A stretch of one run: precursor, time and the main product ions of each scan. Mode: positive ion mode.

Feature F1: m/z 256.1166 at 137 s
top:
256.116
mid:
84.081, 89.060, 97.065, 99.044, 100.076, 109.065, 110.060, 123.081, 128.071, 133.101, 142.086, 151.075, 166.087, 175.075, 177.091, 178.087, 182.118, 182.154, 193.123, 196.097, 196.134, 198.113, 211.109, 215.089, 220.134, 221.081, 221.117, 224.092, 238.086, 238.108, 238.145, 238.181, 239.092, 239.101, 239.129

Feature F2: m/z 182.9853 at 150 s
top:
113.964
high:
131.974, 141.959, 159.969
mid:
90.948, 123.081
low:
95.050, 95.086

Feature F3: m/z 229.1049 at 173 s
top:
229.105
high:
98.060, 109.065, 151.075, 193.086
mid:
81.070, 83.050, 86.097, 88.076, 93.070, 95.050, 95.086, 99.045, 100.112, 101.108, 105.070, 107.086, 111.044, 116.071, 123.081, 125.060, 127.039, 130.086, 133.101, 137.060, 141.055, 147.081, 153.055, 165.091, 169.050, 169.086, 170.058, 193.122, 197.044, 197.129, 211.096

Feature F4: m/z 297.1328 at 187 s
top:
297.130
high:
95.050, 101.060, 119.086, 135.081, 145.101, 149.096, 159.080, 163.076, 173.096, 191.070, 191.106, 215.106, 219.100, 233.116, 261.113, 279.127, 279.169, 280.120
mid:
93.070, 97.065, 99.045, 107.086, 109.065, 111.044, 121.065, 123.080, 131.086, 133.101, 147.081, 161.096, 175.076, 177.091, 187.112, 201.090, 205.122

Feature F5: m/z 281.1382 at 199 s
top:
161.096, 175.111, 189.090, 194.154, 203.105, 217.121, 231.115, 238.107, 245.115, 263.092, 263.133
high:
84.081, 95.049, 105.070, 107.086, 109.065, 119.086, 123.081, 133.101, 135.081, 147.081, 147.117, 151.076, 157.101, 163.075, 171.117, 173.096, 175.075, 177.090, 189.127, 199.111, 217.084, 221.118, 235.134, 249.123, 263.175

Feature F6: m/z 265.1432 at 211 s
top:
84.081, 131.086, 145.101, 159.080, 159.117, 177.090, 187.112, 201.127, 205.120, 219.099, 219.139, 220.096, 229.134, 247.106, 247.136
high:
105.034, 109.065, 119.086, 121.065, 123.081, 133.101, 135.080, 149.096, 161.096, 163.075, 173.096, 173.132, 182.118, 189.090, 191.105, 201.090, 205.048, 205.086, 229.085, 233.095, 233.132

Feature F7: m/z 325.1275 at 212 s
top:
325.126
high:
173.096, 201.091, 215.106, 219.100, 261.113, 289.109, 289.145, 293.150, 307.120, 307.160, 308.115
mid:
83.050, 95.050, 99.045, 109.065, 119.086, 135.080, 145.101, 147.080, 149.096, 151.039, 161.096, 175.075, 175.111, 177.091, 187.111, 189.091, 191.106, 205.084, 209.115, 229.121, 237.110, 243.100, 247.093, 247.131

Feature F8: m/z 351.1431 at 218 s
top:
351.148
high:
113.096, 171.102, 315.124, 319.129, 333.138
mid:
81.071, 85.065, 93.070, 99.045, 109.065, 119.086, 123.081, 145.101, 147.080, 157.102, 161.096, 171.117, 173.097, 185.096, 187.112, 189.091, 199.111, 203.105, 215.106, 227.106, 245.116, 269.118, 273.115, 287.099, 287.129, 305.140, 315.161, 333.098, 333.178, 334.131

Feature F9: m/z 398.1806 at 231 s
top:
345.134, 363.144, 381.155
high:
99.045, 111.045, 125.060, 173.096, 229.122, 239.107, 243.102, 255.138, 257.117, 271.098, 271.133, 275.128, 285.112, 289.143, 299.128, 303.123, 317.102, 317.139, 321.134, 327.123, 335.112, 335.149, 345.096, 345.171, 363.107, 381.116
mid:
83.050, 109.065, 201.091, 227.107, 231.102, 281.118, 327.159

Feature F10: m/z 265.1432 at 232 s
top:
265.147
high:
145.101, 159.080, 159.117, 163.075, 173.096, 177.091, 187.112, 201.127, 205.084, 205.123, 219.101, 219.135, 229.121, 233.130, 247.097, 247.136
mid:
93.070, 105.070, 107.086, 119.086, 121.065, 131.086, 133.101, 135.081, 147.081, 149.096, 161.096, 163.112, 173.132, 175.111, 189.091, 191.106, 201.091, 220.096, 229.085

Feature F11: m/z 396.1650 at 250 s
top:
361.128, 379.138, 396.162
high:
227.107, 241.123, 255.138, 269.117, 271.133, 273.112, 287.128, 297.112, 297.149, 301.107, 315.122, 315.159, 319.118, 325.143, 333.133, 343.117, 343.154, 361.166, 378.155, 379.176
mid:
125.060, 173.096, 199.112, 203.107, 215.107, 245.117, 253.123, 255.102, 257.117, 283.133, 299.127, 301.143, 317.139

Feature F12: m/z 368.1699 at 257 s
top:
315.123, 333.134, 351.144, 368.175
high:
81.071, 113.096, 171.102, 199.112, 227.107, 241.122, 243.138, 245.117, 259.133, 269.118, 273.113, 287.128, 291.124, 305.139, 315.159, 333.097, 333.171, 350.165, 351.107
mid:
85.065, 135.080, 171.117, 173.096, 189.091, 213.127, 215.107, 217.122, 231.102, 271.133, 287.164, 297.112, 351.181

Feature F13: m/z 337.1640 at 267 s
top:
231.101, 273.113, 273.149, 291.123, 301.144, 319.119, 319.157
high:
109.065, 119.086, 123.080, 135.081, 145.101, 147.080, 157.101, 161.096, 171.117, 173.096, 175.111, 185.096, 187.112, 189.091, 199.112, 203.106, 213.127, 215.107, 217.122, 227.106, 231.137, 241.122, 245.115, 255.138, 259.098, 259.134, 277.109, 301.108, 305.148

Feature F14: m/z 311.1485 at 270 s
top:
247.133, 275.128, 293.138, 311.147
high:
95.050, 109.065, 119.086, 121.065, 123.081, 133.101, 135.081, 145.101, 149.096, 159.081, 159.117, 161.096, 163.075, 173.096, 177.091, 187.112, 189.091, 191.107, 201.091, 201.128, 205.086, 205.122, 209.117, 215.107, 219.101, 229.122, 233.117, 237.111, 251.126, 257.117, 265.142, 293.099

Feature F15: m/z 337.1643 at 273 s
top:
337.167
high:
109.065, 157.101, 161.096, 171.117, 173.096, 187.112, 199.112, 203.106, 213.127, 217.086, 217.121, 227.107, 231.101, 231.137, 241.122, 245.115, 255.138, 259.098, 259.133, 273.114, 273.149, 277.109, 291.123, 301.108, 301.144, 305.149, 319.119, 319.155
mid:
119.086, 123.080, 135.081, 175.112, 185.096, 189.091, 213.091

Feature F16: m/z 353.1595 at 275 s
top:
353.157
high:
123.081, 173.096, 187.112, 199.112, 215.107, 229.122, 243.138, 247.132, 257.116, 271.133, 275.128, 289.144, 317.139, 335.149
mid:
107.086, 109.065, 119.086, 121.065, 135.081, 145.101, 151.075, 157.101, 159.080, 159.117, 161.096, 175.112, 177.091, 201.091, 201.127, 203.107, 219.101, 299.128, 307.154, 335.112, 336.149

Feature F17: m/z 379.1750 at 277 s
top:
379.177
high:
109.065, 123.081, 196.061, 227.106, 255.138, 273.112, 297.148, 315.159, 343.154, 361.128, 361.166
mid:
95.050, 135.081, 145.101, 157.101, 161.096, 173.096, 189.091, 199.112, 201.090, 213.127, 217.086, 229.122, 231.101, 241.121, 255.102, 269.117, 301.144, 315.124, 325.144, 333.133, 333.170, 343.117, 347.121, 347.160

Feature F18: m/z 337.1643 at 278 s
top:
337.167
high:
109.065, 123.081, 135.081, 157.101, 161.096, 171.117, 173.096, 187.112, 189.091, 203.106, 213.127, 217.086, 217.122, 227.107, 231.101, 245.114, 255.138, 259.097, 259.134, 273.118, 273.150, 291.124, 301.108, 301.144, 305.149, 319.119, 319.156
mid:
119.086, 145.101, 199.112, 213.090, 215.107, 231.137, 241.122, 291.160

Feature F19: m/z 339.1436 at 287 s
top:
321.133, 339.141
high:
95.049, 99.045, 107.086, 109.065, 119.086, 135.081, 145.101, 157.101, 159.080, 159.117, 161.096, 163.076, 173.096, 177.091, 187.112, 189.091, 191.106, 201.091, 201.127, 215.107, 229.122, 233.117, 243.101, 243.138, 247.132, 257.117, 261.113, 275.128, 279.123, 293.139, 303.123, 303.159, 321.171, 322.135

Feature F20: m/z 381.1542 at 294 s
top:
381.151
high:
95.049, 107.086, 109.065, 121.065, 123.081, 135.080, 147.080, 149.096, 151.075, 159.081, 161.096, 173.096, 187.112, 189.091, 199.112, 203.106, 211.112, 213.127, 215.107, 229.122, 243.101, 257.117, 271.133, 275.128, 285.112, 299.128, 299.164, 303.123, 317.139, 345.133, 345.170, 346.134, 363.143, 363.181, 364.142

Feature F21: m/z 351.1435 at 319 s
top:
351.141
high:
245.117, 273.113, 287.128, 287.164, 291.168, 315.159, 333.133, 333.172
mid:
81.070, 99.045, 107.086, 109.065, 119.086, 123.081, 135.080, 145.101, 147.080, 157.101, 159.117, 161.096, 171.117, 173.096, 199.112, 203.106, 213.127, 217.122, 227.107, 227.143, 231.101, 241.122, 259.132, 269.154, 273.150, 305.138, 315.122

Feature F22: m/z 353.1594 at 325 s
top:
353.157
high:
95.050, 107.086, 109.065, 119.086, 123.081, 133.101, 135.081, 149.096, 151.075, 157.101, 159.117, 161.096, 171.117, 173.096, 175.112, 187.112, 189.091, 201.127, 215.106, 229.122, 243.138, 247.133, 257.117, 261.149, 271.133, 275.128, 289.144, 293.138, 307.154, 317.138, 317.175, 318.140, 335.148, 335.186, 336.150

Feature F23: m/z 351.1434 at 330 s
top:
351.141
high:
81.070, 99.044, 107.086, 109.065, 119.086, 123.081, 135.081, 145.101, 157.101, 159.117, 161.096, 171.117, 173.096, 175.112, 199.112, 203.106, 213.127, 217.122, 227.107, 241.122, 245.117, 259.132, 269.154, 273.112, 273.149, 287.128, 287.164, 305.138, 315.159, 315.196, 333.133, 333.170
mid:
113.096, 227.143, 315.122

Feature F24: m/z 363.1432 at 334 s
top:
363.141
high:
173.096, 285.149, 299.128, 299.164, 317.138, 317.175, 327.159, 345.133, 345.170
mid:
109.065, 123.081, 135.081, 145.101, 159.080, 161.096, 187.111, 199.112, 211.112, 213.127, 215.107, 225.127, 229.122, 239.107, 239.143, 243.138, 253.122, 257.117, 257.154, 267.138, 271.133, 281.153, 285.113, 303.123, 303.159, 327.122

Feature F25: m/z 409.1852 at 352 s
top:
409.183
high:
93.070, 95.050, 99.044, 107.086, 109.065, 119.086, 121.065, 123.081, 125.060, 133.101, 135.081, 139.075, 145.101, 147.081, 149.096, 161.096, 163.075, 165.091, 173.096, 177.091, 187.112, 189.091, 191.107, 215.107, 229.122, 243.138, 271.133, 313.143, 327.159, 331.154, 345.170, 373.164, 374.167, 391.174, 392.180

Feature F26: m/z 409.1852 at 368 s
top:
409.183
high:
93.071, 95.050, 95.086, 107.086, 109.065, 119.086, 121.065, 121.101, 123.081, 125.060, 133.101, 135.080, 139.075, 145.101, 149.096, 151.075, 159.081, 161.096, 163.075, 165.091, 173.096, 177.091, 187.112, 189.091, 215.107, 229.122, 285.149, 313.143, 331.154, 345.170, 373.164, 374.166, 391.173, 391.214, 392.179

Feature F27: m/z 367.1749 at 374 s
top:
159.117, 189.127, 215.107, 261.112, 279.122, 367.173
high:
105.070, 107.086, 109.065, 117.091, 119.086, 123.081, 131.086, 135.080, 145.101, 147.081, 149.096, 157.101, 161.096, 171.117, 173.096, 175.112, 187.112, 189.091, 199.112, 229.122, 233.117, 243.101, 243.138, 271.133, 285.149, 289.144, 303.159, 331.154, 332.156, 349.165

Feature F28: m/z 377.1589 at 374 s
top:
377.157
high:
299.128, 313.143, 313.180, 331.154, 341.175, 359.148, 359.185
mid:
107.086, 109.065, 119.086, 123.081, 135.080, 145.101, 159.080, 161.096, 173.096, 187.111, 211.112, 215.107, 225.127, 227.107, 229.122, 239.107, 239.143, 243.138, 253.123, 257.117, 267.138, 271.133, 281.154, 285.149, 299.164, 317.138, 341.138, 345.134

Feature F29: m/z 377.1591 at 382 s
top:
377.157
high:
271.133, 285.149, 299.128, 299.164, 313.180, 331.154, 341.175, 359.148, 359.186
mid:
95.086, 99.045, 107.086, 109.065, 119.086, 123.081, 135.081, 145.101, 151.075, 161.096, 173.096, 175.112, 187.112, 199.112, 225.127, 229.122, 239.143, 243.138, 253.122, 257.117, 271.169, 313.144, 317.139, 317.176, 331.191, 341.138

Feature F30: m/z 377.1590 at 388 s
top:
377.157
high:
135.080, 271.133, 299.128, 299.164, 313.143, 313.180, 331.154, 341.175, 359.148, 359.185
mid:
105.070, 107.086, 109.065, 119.086, 123.081, 133.101, 145.101, 161.096, 173.096, 187.112, 215.107, 225.128, 229.122, 243.138, 253.122, 257.117, 267.138, 271.169, 285.148, 295.169, 317.138, 317.175, 331.190, 341.137, 345.133

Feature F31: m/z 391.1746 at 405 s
top:
391.173
high:
149.023, 373.164, 373.202
mid:
95.086, 105.070, 107.086, 109.065, 119.086, 123.080, 133.101, 135.080, 145.101, 149.096, 159.117, 161.096, 173.096, 175.112, 177.091, 187.112, 215.107, 239.142, 253.122, 267.138, 271.133, 285.149, 299.164, 313.143, 313.179, 327.159, 327.196, 331.154, 345.170, 355.153, 355.191, 359.149

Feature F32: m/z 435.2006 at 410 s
top:
435.198
high:
93.070, 107.086, 109.065, 119.086, 121.065, 121.101, 123.081, 133.101, 135.080, 145.101, 149.096, 159.117, 161.096, 173.096, 177.091, 187.112, 357.170, 371.184, 399.173, 403.177, 417.187
mid:
95.050, 95.086, 97.065, 137.096, 139.075, 147.080, 151.075, 157.101, 163.075, 171.117, 175.111, 189.091, 311.164, 399.225

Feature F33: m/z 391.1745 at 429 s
top:
391.172
high:
149.023, 173.096, 299.164, 313.143, 327.195, 345.169, 355.190, 373.163, 373.201
mid:
95.086, 107.086, 109.065, 119.086, 123.081, 133.101, 135.081, 145.101, 149.096, 151.075, 161.096, 177.090, 187.112, 203.107, 225.128, 229.122, 253.122, 271.133, 281.154, 285.148, 313.179, 327.159, 331.153, 341.175, 359.148, 359.185

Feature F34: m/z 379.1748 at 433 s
top:
379.173
high:
93.070, 95.086, 107.086, 109.065, 119.086, 121.101, 123.081, 133.101, 135.081, 145.101, 151.075, 157.101, 161.096, 171.117, 173.096, 189.091, 213.128, 241.122, 245.117, 255.138, 259.132, 269.154, 273.148, 283.133, 301.143, 301.179, 315.159, 315.195, 319.154, 333.170, 343.153, 343.191, 347.149, 361.164, 361.201

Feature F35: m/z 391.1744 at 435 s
top:
391.173
high:
107.086, 135.080, 149.023, 313.143, 313.180, 359.148, 373.163, 373.201
mid:
93.070, 109.065, 119.086, 121.101, 123.081, 133.101, 145.101, 157.101, 159.117, 161.096, 173.096, 189.091, 199.112, 225.128, 229.122, 239.144, 267.138, 285.149, 299.164, 327.159, 327.196, 331.154, 341.175, 345.170, 355.153, 355.191, 359.186

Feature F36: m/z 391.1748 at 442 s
top:
391.172
high:
119.086, 135.081, 145.101, 149.023, 161.096, 313.143, 313.180, 327.196, 355.190, 359.186, 373.163, 373.201
mid:
95.086, 105.070, 107.086, 109.065, 123.081, 133.101, 149.096, 157.101, 171.117, 173.096, 175.112, 215.107, 225.128, 253.123, 267.138, 285.149, 295.169, 327.159, 331.154, 341.175, 345.169, 345.207, 359.148

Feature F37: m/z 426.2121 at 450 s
top:
391.175, 426.209
high:
95.086, 107.086, 109.065, 119.086, 121.101, 123.081, 135.081, 149.096, 157.102, 165.091, 177.091, 225.075, 229.123, 243.138, 271.134, 285.149, 299.165, 303.160, 313.144, 313.181, 317.138, 331.155, 345.170, 345.207, 349.165, 359.149, 359.186, 363.181, 373.164, 373.202, 377.160, 377.198, 391.213, 409.184

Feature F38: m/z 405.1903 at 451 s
top:
405.188
high:
119.086, 123.081, 135.080, 327.159, 387.180, 387.217
mid:
95.086, 105.070, 107.086, 109.065, 121.065, 121.101, 133.101, 145.101, 149.096, 157.101, 159.117, 161.096, 171.117, 173.096, 175.112, 199.111, 213.128, 229.123, 231.101, 267.138, 281.154, 299.164, 341.174, 341.211, 345.170, 359.185, 369.169, 369.206, 373.163

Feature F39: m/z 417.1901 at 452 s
top:
417.188
mid:
81.070, 93.070, 95.050, 95.086, 105.070, 107.086, 109.065, 119.086, 121.101, 123.081, 133.102, 135.081, 137.060, 139.076, 145.101, 147.080, 149.096, 157.101, 161.096, 171.117, 173.096, 175.111, 187.112, 203.106, 229.121, 339.159, 353.178, 353.207, 357.169, 361.165, 371.183, 381.208, 385.164, 399.178, 399.218

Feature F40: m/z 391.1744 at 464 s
top:
391.172
high:
95.086, 107.086, 109.065, 119.086, 123.081, 133.101, 135.080, 145.101, 147.080, 149.023, 157.101, 161.096, 175.112, 285.148, 295.169, 299.164, 313.143, 313.180, 327.196, 341.175, 345.206, 355.190, 359.147, 359.185, 373.163, 373.201
mid:
93.070, 109.101, 121.101, 149.096, 173.096, 187.112, 217.122, 281.154, 331.154

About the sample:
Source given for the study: environmental samples
Instrument: Q Exactive
Preparation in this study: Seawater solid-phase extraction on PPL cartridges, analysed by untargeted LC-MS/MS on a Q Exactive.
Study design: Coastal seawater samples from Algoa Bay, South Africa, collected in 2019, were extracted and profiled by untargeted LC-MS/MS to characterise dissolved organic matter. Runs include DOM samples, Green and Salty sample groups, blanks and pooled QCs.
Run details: extract: PPL solid-phase extraction; material: coastal sea water DOM
Study: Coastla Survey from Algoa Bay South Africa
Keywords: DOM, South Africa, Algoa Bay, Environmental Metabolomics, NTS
